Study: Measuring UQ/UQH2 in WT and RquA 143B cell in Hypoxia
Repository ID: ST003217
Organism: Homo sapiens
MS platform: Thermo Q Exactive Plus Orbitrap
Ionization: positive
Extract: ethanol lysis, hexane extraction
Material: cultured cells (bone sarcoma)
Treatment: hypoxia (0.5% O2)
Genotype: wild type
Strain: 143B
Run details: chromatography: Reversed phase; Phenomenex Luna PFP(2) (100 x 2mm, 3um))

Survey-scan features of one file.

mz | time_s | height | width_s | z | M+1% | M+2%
777.234 | 260 | 2.4e5 | 1 | 1 | 78 | 35
679.448 | 260 | 1.4e6 | 1 | 1 | 49 | 12
776.233 | 260 | 3.0e5 | 2 | - | - | -
748.595 | 261 | 1.2e6 | 2 | 1 | 43 | 13
753.549 | 261 | 1.6e6 | 2 | 1 | 53 | -
769.513 | 261 | 2.6e5 | 1 | 1 | 40 | 19
774.610 | 261 | 1.4e6 | 2 | 1 | 50 | 16
795.531 | 261 | 4.1e5 | 2 | - | - | -
796.557 | 261 | 2.0e5 | 2 | 1 | 36 | -
779.563 | 261 | 2.4e6 | 2 | 1 | 53 | 16
800.628 | 261 | 1.9e5 | 3 | 1 | 49 | -
805.577 | 262 | 3.7e5 | 2 | 1 | 78 | 29
815.599 | 262 | 3.9e5 | 2 | 1 | 49 | 18
810.599 | 262 | 3.1e5 | 3 | 1 | 45 | -
834.599 | 262 | 1.9e5 | 3 | - | - | -
841.615 | 263 | 2.7e5 | 2 | 1 | 52 | 22
796.593 | 263 | 2.0e5 | 2 | - | - | -
627.419 | 264 | 2.0e5 | 3 | 1 | 38 | -
734.613 | 265 | 1.9e6 | 1 | 1 | 46 | 12
626.620 | 265 | 1.9e5 | 7 | - | - | -
767.574 | 266 | 4.8e5 | 2 | - | - | -
663.453 | 266 | 2.0e5 | 4 | - | - | -
765.586 | 266 | 3.4e6 | 2 | - | - | -
793.565 | 266 | 2.5e5 | 2 | - | - | -
739.570 | 266 | 7.8e6 | 3 | 1 | 48 | 13
660.530 | 266 | 3.0e5 | 1 | 1 | 52 | -
792.571 | 267 | 3.7e5 | 2 | - | - | -
734.568 | 267 | 3.9e6 | 5 | 1 | 38 | -
630.619 | 267 | 2.0e6 | 6 | 1 | 45 | -
792.669 | 267 | 1.8e6 | 1 | - | - | -
755.545 | 267 | 9.5e5 | 3 | 1 | 63 | 28
791.611 | 267 | 6.8e5 | 2 | - | - | -
817.608 | 267 | 6.4e5 | 2 | 1 | 80 | 31
798.647 | 267 | 4.5e5 | 3 | 1 | 50 | -
642.583 | 267 | 4.3e5 | 2 | 1 | 45 | -
664.566 | 267 | 4.0e5 | 1 | 1 | 43 | -
693.550 | 267 | 2.9e5 | 4 | 1 | 45 | -
832.664 | 267 | 1.2e7 | 4 | 1 | 55 | -
806.649 | 267 | 1.0e7 | 2 | 1 | 51 | -
746.605 | 267 | 8.1e6 | 6 | 1 | 47 | -
